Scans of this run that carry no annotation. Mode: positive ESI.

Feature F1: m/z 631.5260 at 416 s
mz | 77.0007 | 120.8872 | 135.0934 | 182.9838 | 293.2003 | 319.2204 | 375.2306 | 386.1770 | 391.3167 | 478.1699 | 531.9378 | 615.3947 | 616.5254 | 626.7201
Rel. Int. | 47 | 27 | 88 | 51 | 33 | 34 | 100 | 29 | 31 | 47 | 50 | 27 | 36 | 27

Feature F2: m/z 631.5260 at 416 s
mz | 95.0859 | 109.1001 | 186.1364 | 282.2775 | 293.1928 | 318.2438 | 319.2377 | 354.2394 | 396.1382 | 468.3306 | 543.3451 | 590.7741 | 599.3932 | 599.4188
Rel. Int. | 37 | 39 | 78 | 80 | 48 | 85 | 41 | 46 | 43 | 100 | 100 | 52 | 38 | 57

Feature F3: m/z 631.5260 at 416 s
mz | 83.0845 | 150.0943 | 188.1570 | 220.1239 | 227.1342 | 243.2076 | 277.2132 | 293.2043 | 319.2481 | 335.2326 | 337.2733 | 377.2504 | 483.3813 | 616.4938
Rel. Int. | 34 | 86 | 36 | 36 | 100 | 32 | 50 | 54 | 37 | 34 | 34 | 45 | 41 | 52

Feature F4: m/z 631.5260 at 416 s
mz | 97.1002 | 101.1062 | 170.9946 | 183.1417 | 220.1361 | 278.1705 | 318.2395 | 334.2268 | 352.2684 | 433.3345 | 597.6424 | 613.4335 | 615.4234 | 616.4674
Rel. Int. | 85 | 100 | 32 | 32 | 54 | 31 | 41 | 43 | 29 | 40 | 35 | 37 | 31 | 46

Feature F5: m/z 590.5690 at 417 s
mz | 81.0723 | 136.1175 | 137.1277 | 236.9975 | 250.2499 | 262.2480 | 262.2607 | 263.2639 | 313.2837 | 357.3757 | 502.2510 | 572.5170 | 572.5383 | 573.4986
Rel. Int. | 30 | 20 | 21 | 26 | 28 | 56 | 100 | 21 | 35 | 36 | 28 | 22 | 17 | 22

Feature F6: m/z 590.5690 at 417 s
mz | 119.0848 | 133.0992 | 135.1239 | 140.1101 | 205.1602 | 262.2581 | 275.2772 | 280.2734 | 313.2630 | 313.2779 | 335.2130 | 335.2455 | 335.2672 | 588.5740
Rel. Int. | 12 | 11 | 13 | 11 | 13 | 100 | 12 | 15 | 11 | 14 | 12 | 11 | 12 | 35

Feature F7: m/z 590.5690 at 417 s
mz | 107.0841 | 135.1140 | 145.0989 | 245.2130 | 262.2534 | 263.2475 | 319.3423 | 409.3932 | 461.3291 | 572.5434 | 573.3596 | 573.4944 | 574.4920 | 575.1797
Rel. Int. | 8 | 13 | 10 | 11 | 100 | 11 | 11 | 9 | 13 | 34 | 8 | 20 | 8 | 9

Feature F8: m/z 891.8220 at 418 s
mz | 169.1081 | 235.1091 | 261.2261 | 266.8067 | 299.9739 | 319.2656 | 539.4547 | 594.4484 | 596.4864 | 720.5894 | 777.5907 | 873.6690 | 875.6910 | 877.8985
Rel. Int. | 41 | 48 | 45 | 64 | 59 | 41 | 39 | 45 | 100 | 41 | 56 | 58 | 46 | 86

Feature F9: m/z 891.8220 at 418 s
mz | 276.2486 | 307.1871 | 329.2715 | 334.3262 | 338.2757 | 370.2973 | 448.3242 | 597.4788 | 611.4618 | 613.4821 | 622.8812 | 629.5691 | 856.5928 | 875.7083
Rel. Int. | 69 | 65 | 39 | 37 | 44 | 46 | 53 | 100 | 39 | 78 | 82 | 44 | 39 | 38

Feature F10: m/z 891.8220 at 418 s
mz | 343.2597 | 369.2986 | 479.3145 | 513.3768 | 555.4474 | 563.4868 | 611.4706 | 612.4718 | 613.4883 | 680.4146 | 705.5847 | 778.6132 | 873.6716 | 873.7191
Rel. Int. | 92 | 44 | 36 | 44 | 42 | 55 | 100 | 77 | 42 | 31 | 35 | 66 | 56 | 81

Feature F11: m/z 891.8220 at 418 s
mz | 333.2513 | 367.3593 | 375.2999 | 420.3321 | 491.3944 | 531.4064 | 595.4799 | 601.4867 | 609.4409 | 611.4670 | 612.4839 | 658.5646 | 777.5899 | 873.6696
Rel. Int. | 23 | 35 | 50 | 24 | 24 | 38 | 25 | 100 | 25 | 46 | 43 | 24 | 78 | 24

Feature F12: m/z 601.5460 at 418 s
mz | 107.9266 | 109.1061 | 135.1180 | 147.1143 | 219.2105 | 283.2486 | 322.2776 | 322.3007 | 323.2569 | 397.1703 | 405.3631 | 417.3524 | 527.4783 | 545.4787
Rel. Int. | 15 | 28 | 20 | 10 | 9 | 14 | 100 | 19 | 12 | 21 | 13 | 12 | 10 | 17

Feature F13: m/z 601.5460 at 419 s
mz | 93.0713 | 261.2488 | 295.1161 | 322.2683 | 322.2897 | 323.2891 | 340.2814 | 341.2919 | 446.9986 | 518.6757 | 527.4641 | 527.4885 | 529.4852 | 585.5380
Rel. Int. | 17 | 19 | 26 | 77 | 18 | 21 | 23 | 100 | 14 | 30 | 25 | 14 | 19 | 36

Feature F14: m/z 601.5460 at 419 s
mz | 95.0887 | 137.1278 | 261.2644 | 291.2018 | 322.2789 | 324.2915 | 339.2886 | 340.2758 | 484.3801 | 486.4171 | 509.4724 | 527.4834 | 545.4893 | 546.5009
Rel. Int. | 20 | 14 | 15 | 24 | 86 | 17 | 15 | 29 | 21 | 20 | 34 | 37 | 28 | 100

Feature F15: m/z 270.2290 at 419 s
mz | 158.1565 | 195.8085 | 204.9129 | 226.7849 | 228.2283 | 231.0790 | 238.8666 | 249.7270 | 256.1799 | 260.2759
Rel. Int. | 100 | 65 | 21 | 24 | 89 | 27 | 52 | 52 | 31 | 27

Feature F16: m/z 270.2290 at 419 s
mz | 159.1570 | 172.0868 | 185.1303 | 213.1322 | 244.1861 | 253.1047
Rel. Int. | 100 | 22 | 33 | 31 | 38 | 30

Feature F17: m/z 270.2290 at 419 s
mz | 228.2447 | 255.1466 | 270.2316
Rel. Int. | 61 | 42 | 100

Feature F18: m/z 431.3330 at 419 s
mz | 135.0772 | 151.0772 | 167.0692 | 167.7929 | 175.1122 | 193.0780 | 203.1092 | 207.1091 | 217.1137 | 226.1463 | 231.1442 | 275.2674 | 332.7237 | 395.0041
Rel. Int. | 17 | 16 | 100 | 29 | 42 | 70 | 28 | 12 | 15 | 13 | 19 | 26 | 16 | 29

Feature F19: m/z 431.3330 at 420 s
mz | 139.0753 | 160.1093 | 165.0917 | 167.0634 | 167.0733 | 169.0707 | 177.1193 | 207.1125 | 218.1292 | 252.1576 | 311.2970 | 360.3517 | 383.3715 | 384.3092
Rel. Int. | 20 | 14 | 13 | 22 | 100 | 11 | 13 | 17 | 14 | 12 | 22 | 17 | 11 | 11

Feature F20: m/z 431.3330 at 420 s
mz | 89.0765 | 93.0711 | 151.0829 | 152.0837 | 161.0634 | 165.0534 | 167.0732 | 168.0741 | 169.0744 | 175.0846 | 208.1004 | 220.1335 | 235.1335 | 413.3375
Rel. Int. | 22 | 14 | 35 | 21 | 14 | 12 | 100 | 25 | 19 | 15 | 19 | 14 | 12 | 16

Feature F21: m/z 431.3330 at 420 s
mz | 137.0569 | 137.0663 | 151.0737 | 161.0615 | 165.0878 | 167.0709 | 168.0717 | 177.0932 | 181.1582 | 207.1020 | 228.1472 | 291.1968 | 306.2105 | 347.2597
Rel. Int. | 8 | 12 | 16 | 10 | 9 | 100 | 30 | 23 | 9 | 23 | 23 | 21 | 14 | 14

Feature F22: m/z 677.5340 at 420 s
mz | 141.0846 | 201.2391 | 268.7299 | 290.2276 | 295.1600 | 337.3210 | 349.1123 | 480.2801 | 506.4127 | 553.7178 | 582.9086 | 613.8209 | 627.8452 | 664.3408
Rel. Int. | 28 | 42 | 31 | 27 | 22 | 25 | 22 | 48 | 39 | 24 | 32 | 100 | 27 | 35

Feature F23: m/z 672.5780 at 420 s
mz | 87.0469 | 89.0608 | 133.0865 | 177.1129 | 184.0655 | 357.2629 | 391.2422 | 459.2704 | 459.2941 | 460.2929 | 462.2289 | 509.2939 | 525.8088 | 615.3801
Rel. Int. | 19 | 25 | 100 | 44 | 17 | 6 | 16 | 48 | 25 | 16 | 8 | 13 | 15 | 7

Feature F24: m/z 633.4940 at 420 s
mz | 107.0796 | 127.1098 | 137.1341 | 161.1363 | 184.0726 | 297.2137 | 302.2766 | 339.2289 | 592.4673 | 601.4782 | 615.5192 | 618.6212 | 631.4990 | 633.4980
Rel. Int. | 16 | 10 | 24 | 11 | 10 | 11 | 19 | 18 | 9 | 10 | 18 | 13 | 6 | 100

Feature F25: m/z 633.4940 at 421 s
mz | 77.9475 | 135.1168 | 241.1796 | 243.1873 | 282.2796 | 309.0928 | 313.2104 | 322.1390 | 335.2463 | 337.2470 | 337.2758 | 353.2720 | 535.4679 | 549.3947
Rel. Int. | 24 | 47 | 61 | 23 | 36 | 100 | 24 | 23 | 27 | 24 | 25 | 29 | 23 | 25

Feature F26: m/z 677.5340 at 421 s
mz | 195.1066 | 241.1967 | 277.2148 | 278.1437 | 423.2348 | 520.3857 | 551.3863 | 570.4330 | 602.3549 | 617.5715 | 623.3901 | 661.4265 | 664.3632 | 675.5452
Rel. Int. | 21 | 54 | 21 | 24 | 20 | 27 | 19 | 25 | 42 | 26 | 20 | 100 | 21 | 25

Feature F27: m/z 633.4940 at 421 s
mz | 81.0704 | 107.0845 | 187.1601 | 206.9592 | 249.1741 | 303.2276 | 309.0945 | 317.8401 | 362.3213 | 404.3101 | 494.4067 | 539.4507 | 565.0980 | 619.4028
Rel. Int. | 62 | 39 | 48 | 48 | 36 | 50 | 59 | 70 | 36 | 36 | 57 | 100 | 45 | 41

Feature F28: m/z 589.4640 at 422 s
mz | 175.1205 | 250.2574 | 261.2205 | 262.1148 | 262.2289 | 262.2532 | 263.2565 | 280.2603 | 313.2621 | 313.2782 | 314.2815 | 335.2144 | 572.5293 | 573.4916
Rel. Int. | 7 | 9 | 16 | 11 | 13 | 100 | 18 | 10 | 6 | 14 | 9 | 7 | 12 | 7

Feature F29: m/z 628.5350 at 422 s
mz | 89.0616 | 131.0752 | 133.0763 | 133.0903 | 177.1148 | 220.1304 | 233.2258 | 283.2702 | 351.2265 | 375.2512 | 414.8821 | 415.2635 | 424.1605 | 610.9245
Rel. Int. | 100 | 23 | 23 | 82 | 32 | 56 | 25 | 48 | 25 | 35 | 29 | 63 | 27 | 39

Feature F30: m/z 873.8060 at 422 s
mz | 121.0989 | 135.0468 | 187.1455 | 395.3535 | 407.3227 | 424.3069 | 477.4005 | 491.3815 | 525.3859 | 596.4715 | 597.4948 | 761.5831 | 776.5855 | 776.6433
Rel. Int. | 33 | 32 | 37 | 29 | 27 | 40 | 100 | 53 | 40 | 74 | 38 | 41 | 30 | 28

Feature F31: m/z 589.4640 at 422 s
mz | 93.0700 | 245.2324 | 250.2497 | 261.2120 | 262.2547 | 263.2558 | 264.2452 | 274.2428 | 280.2687 | 313.2736 | 328.3225 | 562.5671 | 572.5352 | 573.4794
Rel. Int. | 6 | 5 | 14 | 4 | 100 | 15 | 4 | 5 | 8 | 20 | 4 | 4 | 12 | 5

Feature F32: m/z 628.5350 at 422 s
mz | 89.0639 | 133.0837 | 133.0931 | 177.1019 | 177.1145 | 220.1302 | 234.1381 | 260.1207 | 279.2525 | 289.2025 | 316.2220 | 319.2325 | 415.2506 | 416.2608
Rel. Int. | 64 | 54 | 58 | 35 | 77 | 85 | 84 | 30 | 38 | 41 | 33 | 57 | 100 | 40

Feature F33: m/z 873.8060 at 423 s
mz | 93.0667 | 121.1086 | 130.0845 | 169.0952 | 189.1615 | 213.1674 | 215.1943 | 229.1982 | 358.3174 | 379.3208 | 484.3593 | 573.4291 | 591.3392 | 593.4734
Rel. Int. | 42 | 63 | 58 | 53 | 100 | 35 | 53 | 56 | 47 | 45 | 39 | 39 | 42 | 35

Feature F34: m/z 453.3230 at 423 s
mz | 109.0678 | 173.1281 | 177.0214 | 185.1387 | 187.0380 | 203.1686 | 217.1581 | 297.2466 | 299.1968 | 299.2390 | 401.2180 | 411.3658 | 412.3615 | 422.2133
Rel. Int. | 9 | 7 | 8 | 9 | 7 | 8 | 6 | 13 | 6 | 6 | 12 | 100 | 60 | 10

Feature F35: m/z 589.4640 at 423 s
mz | 149.1364 | 205.1608 | 234.2140 | 262.2470 | 262.2578 | 263.2542 | 280.2646 | 313.2718 | 335.2558 | 551.3998 | 560.5432 | 572.5302 | 572.5552 | 573.4907
Rel. Int. | 7 | 6 | 7 | 33 | 100 | 29 | 26 | 22 | 21 | 6 | 14 | 6 | 15 | 18

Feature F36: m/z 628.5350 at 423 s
mz | 89.0624 | 133.0878 | 175.1418 | 177.1131 | 220.1247 | 259.2063 | 262.1363 | 332.2111 | 334.2237 | 349.2231 | 349.2737 | 415.2469 | 587.5608 | 613.4929
Rel. Int. | 100 | 35 | 28 | 76 | 73 | 19 | 43 | 42 | 26 | 51 | 22 | 34 | 27 | 22

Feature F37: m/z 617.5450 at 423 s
mz | 123.1216 | 261.2282 | 332.3064 | 336.2981 | 337.2687 | 339.2859 | 477.4030 | 525.4588 | 545.4797 | 561.4596 | 583.4135 | 599.5057 | 600.4982 | 601.5070
Rel. Int. | 22 | 29 | 25 | 25 | 44 | 50 | 23 | 37 | 35 | 22 | 28 | 100 | 26 | 24

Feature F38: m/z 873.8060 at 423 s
mz | 159.1143 | 269.2319 | 375.3207 | 519.3517 | 519.3782 | 589.4470 | 593.4648 | 639.4764 | 649.4603 | 663.5082 | 675.5444 | 749.5594 | 749.5989 | 761.5520
Rel. Int. | 41 | 40 | 54 | 58 | 43 | 51 | 56 | 65 | 100 | 48 | 53 | 45 | 39 | 54

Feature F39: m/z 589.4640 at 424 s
mz | 95.0841 | 107.0863 | 250.2569 | 261.2236 | 262.2537 | 263.2565 | 280.2644 | 309.0989 | 313.2700 | 328.3241 | 335.2170 | 335.2505 | 572.5359 | 572.5659
Rel. Int. | 5 | 4 | 14 | 7 | 100 | 25 | 14 | 4 | 11 | 6 | 8 | 6 | 19 | 6

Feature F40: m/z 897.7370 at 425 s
mz | 196.0029 | 783.5488
Rel. Int. | 63 | 100

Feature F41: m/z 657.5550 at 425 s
mz | 137.0956 | 177.1141 | 328.2101 | 339.2921 | 377.2612 | 458.3470 | 460.2812 | 460.9559 | 471.3702 | 473.0998 | 480.3923 | 521.0309 | 543.4562 | 620.4135
Rel. Int. | 67 | 35 | 100 | 39 | 48 | 32 | 28 | 32 | 29 | 57 | 51 | 63 | 35 | 43

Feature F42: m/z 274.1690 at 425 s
mz | 81.0688 | 91.0589 | 105.0675 | 121.1045 | 133.0979 | 137.1294 | 144.0919 | 150.0994 | 199.1432 | 213.1790 | 234.1503 | 236.1670 | 259.1679 | 259.2050
Rel. Int. | 20 | 38 | 100 | 50 | 26 | 31 | 22 | 38 | 38 | 20 | 20 | 20 | 38 | 37

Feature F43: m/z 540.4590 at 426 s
mz | 89.0539 | 89.0608 | 100.0049 | 133.0853 | 134.0892 | 177.1080 | 177.1236 | 239.1496 | 327.2033 | 328.2102 | 486.3036 | 498.3080 | 501.3607 | 525.4656
Rel. Int. | 20 | 93 | 13 | 100 | 14 | 20 | 33 | 26 | 92 | 15 | 63 | 17 | 13 | 14

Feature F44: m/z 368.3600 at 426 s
mz | 83.0882 | 147.1170 | 266.9985 | 267.9889 | 268.0067 | 281.0524 | 285.0054 | 308.3005 | 312.3229 | 339.0399 | 355.0729 | 356.0682 | 361.2368
Rel. Int. | 5 | 5 | 100 | 14 | 12 | 13 | 16 | 4 | 6 | 9 | 65 | 19 | 21

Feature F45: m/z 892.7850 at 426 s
mz | 133.0872 | 307.2465 | 352.2647 | 385.3498 | 403.3237 | 515.3853 | 555.4289 | 611.4684 | 639.4759 | 779.5740 | 873.6790 | 874.6921 | 875.6490 | 875.6838
Rel. Int. | 84 | 98 | 56 | 50 | 56 | 71 | 59 | 84 | 60 | 56 | 54 | 100 | 59 | 48

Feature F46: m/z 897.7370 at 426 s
mz | 149.0888 | 245.1917 | 269.1292 | 323.2337 | 601.5013 | 686.4714 | 721.5735 | 882.6885
Rel. Int. | 31 | 27 | 100 | 41 | 29 | 25 | 37 | 25

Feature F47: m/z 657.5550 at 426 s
mz | 149.1318 | 185.1399 | 294.2140 | 319.2151 | 326.9678 | 377.2684 | 411.3254 | 433.3478 | 480.8754 | 599.5047 | 618.4088 | 624.4955 | 628.5967 | 645.6785
Rel. Int. | 68 | 44 | 61 | 65 | 52 | 39 | 45 | 39 | 61 | 58 | 50 | 95 | 52 | 100

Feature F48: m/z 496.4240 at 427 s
mz | 89.0594 | 91.0619 | 133.0859 | 134.0928 | 155.0633 | 157.0814 | 177.1240 | 178.1117 | 240.1463 | 283.1718 | 284.1828 | 288.1398 | 416.8369 | 454.3245
Rel. Int. | 100 | 6 | 80 | 6 | 11 | 7 | 10 | 5 | 5 | 69 | 11 | 5 | 6 | 15

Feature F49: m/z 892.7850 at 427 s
mz | 57.0730 | 81.0712 | 109.1054 | 187.1417 | 383.3419 | 451.2629 | 487.3361 | 613.4818 | 665.5128 | 777.5440 | 777.5969 | 855.6895 | 873.6952 | 874.6935
Rel. Int. | 47 | 35 | 43 | 35 | 34 | 34 | 36 | 37 | 46 | 40 | 65 | 35 | 100 | 38

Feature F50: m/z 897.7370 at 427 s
mz | 169.1022 | 177.1730 | 313.2715 | 551.4958 | 586.4342 | 623.4333 | 811.5145 | 866.5272 | 879.5185
Rel. Int. | 31 | 100 | 25 | 53 | 58 | 61 | 22 | 25 | 32

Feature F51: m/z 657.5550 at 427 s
mz | 107.0838 | 109.1028 | 123.0819 | 287.0882 | 306.2137 | 351.2668 | 374.2466 | 377.2675 | 378.2678 | 395.3322 | 459.2828 | 619.4388 | 652.7823
Rel. Int. | 23 | 86 | 18 | 23 | 67 | 62 | 100 | 79 | 23 | 22 | 40 | 21 | 22

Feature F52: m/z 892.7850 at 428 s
mz | 125.1005 | 336.3140 | 353.2065 | 397.2926 | 451.2179 | 515.3820 | 605.4869 | 611.4827 | 722.5374 | 779.6246 | 873.6627 | 873.7110 | 874.6970 | 875.6539
Rel. Int. | 47 | 32 | 47 | 50 | 32 | 35 | 42 | 62 | 36 | 42 | 85 | 35 | 100 | 39

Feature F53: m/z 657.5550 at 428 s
mz | 205.0224 | 238.1682 | 247.2022 | 276.9785 | 301.1838 | 317.1909 | 321.2433 | 325.2928 | 339.2796 | 375.2479 | 456.2978 | 573.7700 | 627.4543 | 646.3024
Rel. Int. | 32 | 71 | 25 | 26 | 34 | 27 | 31 | 44 | 32 | 38 | 31 | 100 | 47 | 35

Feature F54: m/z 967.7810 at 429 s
mz | 685.3765 | 686.3775
Rel. Int. | 100 | 22

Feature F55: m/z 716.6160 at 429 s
mz | 87.0428 | 89.0610 | 97.1015 | 133.0897 | 134.1015 | 177.1112 | 228.0560 | 277.2097 | 352.2091 | 420.3022 | 460.2847 | 563.4023 | 699.5214 | 700.5340
Rel. Int. | 28 | 100 | 13 | 56 | 14 | 43 | 12 | 13 | 10 | 10 | 12 | 11 | 31 | 16

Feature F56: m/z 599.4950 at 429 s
mz | 135.1189 | 149.1299 | 185.1296 | 262.2290 | 277.2187 | 313.2778 | 319.2340 | 320.2378 | 344.2549 | 345.2519 | 500.4561 | 509.4707 | 527.4552 | 545.4932
Rel. Int. | 31 | 40 | 32 | 28 | 21 | 24 | 45 | 24 | 67 | 28 | 22 | 21 | 23 | 100

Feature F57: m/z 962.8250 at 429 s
mz | 339.2884 | 340.2933 | 603.5334 | 604.5383
Rel. Int. | 100 | 22 | 63 | 21

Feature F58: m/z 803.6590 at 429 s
mz | 60.0805 | 212.1589 | 239.1095 | 245.0974 | 280.2324 | 353.2294 | 455.3439 | 509.3782 | 510.3504 | 522.3133 | 671.5165 | 753.5515 | 757.6116 | 801.5785
Rel. Int. | 50 | 65 | 25 | 35 | 83 | 25 | 31 | 47 | 31 | 100 | 49 | 36 | 40 | 39

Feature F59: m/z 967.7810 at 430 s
mz | 523.3304 | 634.5186 | 685.3760 | 686.3906 | 805.5798
Rel. Int. | 10 | 14 | 100 | 20 | 11

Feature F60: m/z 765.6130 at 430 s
mz | 93.0721 | 140.0852 | 163.0416 | 163.1531 | 217.1971 | 221.1206 | 313.2731 | 356.2586 | 447.3110 | 448.3465 | 467.3428 | 536.9411 | 594.9438 | 688.4568
Rel. Int. | 49 | 25 | 19 | 31 | 39 | 26 | 27 | 21 | 20 | 100 | 26 | 26 | 20 | 44

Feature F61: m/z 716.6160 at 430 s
mz | 89.0538 | 89.0621 | 100.1243 | 133.0912 | 210.0155 | 216.9966 | 244.2150 | 271.0982 | 404.3095 | 417.1421 | 532.2214 | 699.4944 | 699.5532 | 714.5045
Rel. Int. | 15 | 100 | 17 | 20 | 22 | 31 | 19 | 22 | 21 | 35 | 23 | 17 | 22 | 33

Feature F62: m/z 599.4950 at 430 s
mz | 96.8903 | 121.0999 | 201.1658 | 225.1562 | 264.2397 | 265.2535 | 325.2957 | 339.2922 | 344.2448 | 344.2599 | 433.4056 | 443.4042 | 543.4789 | 544.4814
Rel. Int. | 72 | 79 | 73 | 97 | 87 | 57 | 62 | 81 | 85 | 100 | 87 | 66 | 95 | 69

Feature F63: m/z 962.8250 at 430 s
mz | 339.2887 | 340.2789 | 340.2952 | 603.5348 | 604.5341 | 605.5340
Rel. Int. | 100 | 4 | 23 | 50 | 20 | 5

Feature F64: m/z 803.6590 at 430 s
mz | 135.0771 | 153.0913 | 195.1203 | 223.1434 | 295.1970 | 363.2188 | 405.2336 | 491.3664 | 550.3516 | 598.4976 | 599.4979 | 616.4104 | 745.5532 | 771.5584
Rel. Int. | 23 | 62 | 100 | 99 | 22 | 23 | 34 | 38 | 31 | 39 | 37 | 24 | 76 | 34

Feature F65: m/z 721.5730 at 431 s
mz | 135.0454 | 148.1222 | 164.0462 | 184.0842 | 311.2796 | 323.2118 | 335.2549 | 380.3204 | 385.3105 | 404.3197 | 405.3317 | 407.3234 | 494.3758 | 673.4677
Rel. Int. | 55 | 70 | 52 | 52 | 81 | 89 | 59 | 59 | 85 | 59 | 67 | 89 | 52 | 100

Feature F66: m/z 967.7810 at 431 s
mz | 341.2977 | 505.3893 | 685.3730 | 686.3869 | 806.5530 | 948.5527
Rel. Int. | 11 | 8 | 100 | 14 | 11 | 8

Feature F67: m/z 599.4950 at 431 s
mz | 91.0514 | 121.1026 | 133.1030 | 243.2064 | 261.2224 | 265.2502 | 339.3006 | 348.3278 | 425.4077 | 523.3724 | 525.4578 | 543.4708 | 545.4904 | 599.4996
Rel. Int. | 16 | 9 | 12 | 8 | 9 | 7 | 8 | 6 | 17 | 10 | 9 | 7 | 7 | 100

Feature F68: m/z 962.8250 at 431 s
mz | 339.2888 | 340.2930 | 603.5345 | 604.5385
Rel. Int. | 100 | 25 | 67 | 21

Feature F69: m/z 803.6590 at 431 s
mz | 123.0813 | 135.1125 | 147.1153 | 227.1002 | 279.2281 | 314.2776 | 489.3705 | 492.3734 | 493.3456 | 521.3802 | 562.4484 | 600.5098 | 615.5068 | 751.7516
Rel. Int. | 100 | 37 | 65 | 49 | 73 | 45 | 92 | 43 | 88 | 47 | 49 | 37 | 69 | 37

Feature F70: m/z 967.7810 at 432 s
mz | 685.3738 | 686.3544 | 686.3805
Rel. Int. | 100 | 8 | 20

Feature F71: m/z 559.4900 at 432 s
mz | 95.0480 | 107.0894 | 149.1442 | 161.1363 | 165.1289 | 173.1341 | 175.1427 | 191.1762 | 195.1407 | 233.1904 | 283.2595 | 364.1728 | 395.2193 | 525.5163
Rel. Int. | 42 | 42 | 100 | 52 | 61 | 44 | 40 | 55 | 34 | 35 | 55 | 45 | 44 | 65

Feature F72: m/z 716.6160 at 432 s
mz | 88.0805 | 117.0923 | 159.1193 | 210.1336 | 233.0772 | 271.1494 | 295.1523 | 339.3367 | 398.2741 | 433.1530 | 645.1893 | 645.5236 | 698.5175 | 716.6071
Rel. Int. | 15 | 11 | 31 | 18 | 11 | 18 | 14 | 19 | 21 | 100 | 19 | 19 | 11 | 11

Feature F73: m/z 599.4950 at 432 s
mz | 89.0580 | 157.1038 | 177.1116 | 262.2307 | 263.2310 | 337.2797 | 415.3330 | 416.3503 | 455.3329 | 507.4420 | 527.4788 | 545.4952 | 583.5052 | 599.4897
Rel. Int. | 14 | 14 | 17 | 13 | 17 | 13 | 15 | 39 | 23 | 42 | 26 | 30 | 17 | 100

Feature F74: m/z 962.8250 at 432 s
mz | 339.2895 | 340.2925 | 603.5347 | 604.5334 | 605.5383
Rel. Int. | 100 | 20 | 49 | 22 | 4

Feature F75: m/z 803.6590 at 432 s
mz | 150.0878 | 155.0701 | 193.0412 | 213.1638 | 247.1316 | 293.2132 | 303.2244 | 387.2035 | 389.3439 | 442.3651 | 503.3202 | 598.4996 | 769.5791 | 787.5828
Rel. Int. | 42 | 41 | 37 | 46 | 63 | 39 | 41 | 46 | 39 | 54 | 100 | 37 | 37 | 43

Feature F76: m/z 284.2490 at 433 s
mz | 102.0950 | 130.1262 | 169.0763 | 174.1344 | 200.2012 | 225.1166 | 242.2451 | 245.1297
Rel. Int. | 100 | 43 | 17 | 21 | 20 | 36 | 24 | 19

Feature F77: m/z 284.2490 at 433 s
mz | 83.0573 | 85.0613 | 144.1414 | 156.0948 | 167.8882 | 173.1411
Rel. Int. | 35 | 31 | 31 | 33 | 100 | 60

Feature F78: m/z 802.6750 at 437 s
mz | 63.9678 | 82.0276 | 89.0603 | 107.0843 | 185.0831 | 283.2649 | 284.2695 | 312.7423 | 313.0307 | 347.9604 | 400.9200 | 431.3532 | 479.8260 | 566.3846
Rel. Int. | 7 | 7 | 15 | 7 | 5 | 100 | 24 | 5 | 8 | 5 | 11 | 5 | 5 | 5

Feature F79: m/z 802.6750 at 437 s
mz | 89.0583 | 89.0644 | 133.0925 | 184.0718 | 213.1661 | 283.2513 | 283.2657 | 284.2671 | 339.2845 | 343.2669 | 349.0648 | 492.4058 | 597.4677 | 785.5659
Rel. Int. | 4 | 9 | 4 | 7 | 4 | 62 | 100 | 26 | 5 | 5 | 5 | 6 | 5 | 6

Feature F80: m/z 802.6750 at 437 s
mz | 281.2456 | 283.2646 | 284.2600 | 284.2740 | 317.2502 | 615.4997 | 622.5687 | 736.5228 | 785.5574
Rel. Int. | 5 | 100 | 8 | 10 | 4 | 8 | 7 | 4 | 9

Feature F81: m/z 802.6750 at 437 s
mz | 145.0278 | 151.1064 | 189.1325 | 237.1933 | 279.2290 | 283.2511 | 283.2705 | 284.2647 | 327.3019 | 339.2688 | 385.2470 | 523.3745 | 598.4641 | 723.0000
Rel. Int. | 24 | 23 | 18 | 22 | 25 | 92 | 100 | 19 | 13 | 13 | 13 | 18 | 17 | 16

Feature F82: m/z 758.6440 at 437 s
mz | 51.0062 | 149.0940 | 283.2518 | 283.2664 | 284.2674 | 669.6194
Rel. Int. | 5 | 5 | 20 | 100 | 19 | 6

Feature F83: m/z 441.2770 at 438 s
mz | 245.2385 | 267.1801 | 270.2351 | 307.3061 | 385.2011 | 385.2303 | 385.3049 | 386.2351 | 387.2115 | 387.2393 | 389.2048 | 417.3805
Rel. Int. | 4 | 5 | 4 | 6 | 6 | 100 | 6 | 13 | 5 | 11 | 6 | 5

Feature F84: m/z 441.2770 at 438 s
mz | 123.0832 | 133.1015 | 135.1228 | 141.0886 | 197.9580 | 202.1032 | 329.1684 | 385.2289 | 386.2264 | 399.2062
Rel. Int. | 5 | 10 | 12 | 5 | 26 | 12 | 5 | 100 | 47 | 4

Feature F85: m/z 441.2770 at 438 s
mz | 83.0810 | 93.0632 | 122.1099 | 173.1291 | 177.1282 | 189.1303 | 201.1740 | 315.0251 | 371.2328 | 385.2298 | 386.2176 | 386.2386 | 403.2417 | 425.3198
Rel. Int. | 5 | 5 | 10 | 5 | 5 | 5 | 7 | 8 | 5 | 100 | 24 | 17 | 5 | 5

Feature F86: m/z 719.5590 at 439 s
mz | 442.3402
Rel. Int. | 100

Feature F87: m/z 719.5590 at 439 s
mz | 113.0920 | 151.1506 | 196.1626 | 319.2666 | 333.2941 | 351.2694 | 425.3502 | 641.5270 | 704.5023 | 717.5277
Rel. Int. | 86 | 70 | 69 | 61 | 65 | 65 | 83 | 100 | 100 | 57

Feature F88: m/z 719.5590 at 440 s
mz | 89.0614 | 109.1034 | 149.1273 | 237.1504 | 277.2231 | 477.3022 | 506.1714 | 700.5445
Rel. Int. | 100 | 84 | 59 | 66 | 66 | 66 | 66 | 45

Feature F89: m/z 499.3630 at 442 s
mz | 499.3626 | 499.4345 | 499.4736
Rel. Int. | 100 | 1 | 1

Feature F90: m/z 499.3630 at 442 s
mz | 146.1151 | 245.1558 | 339.2946 | 402.2283 | 439.3084 | 445.2602 | 499.3607
Rel. Int. | 1 | 3 | 2 | 1 | 2 | 1 | 100

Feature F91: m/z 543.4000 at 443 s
mz | 145.0507 | 222.0810 | 340.1996 | 387.2180 | 413.3547 | 467.2505
Rel. Int. | 74 | 60 | 60 | 62 | 55 | 100

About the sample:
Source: Lecanicillium psalliotae
MS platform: Xevo TQ MS
Sample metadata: strain: H35; medium: white rice
Study: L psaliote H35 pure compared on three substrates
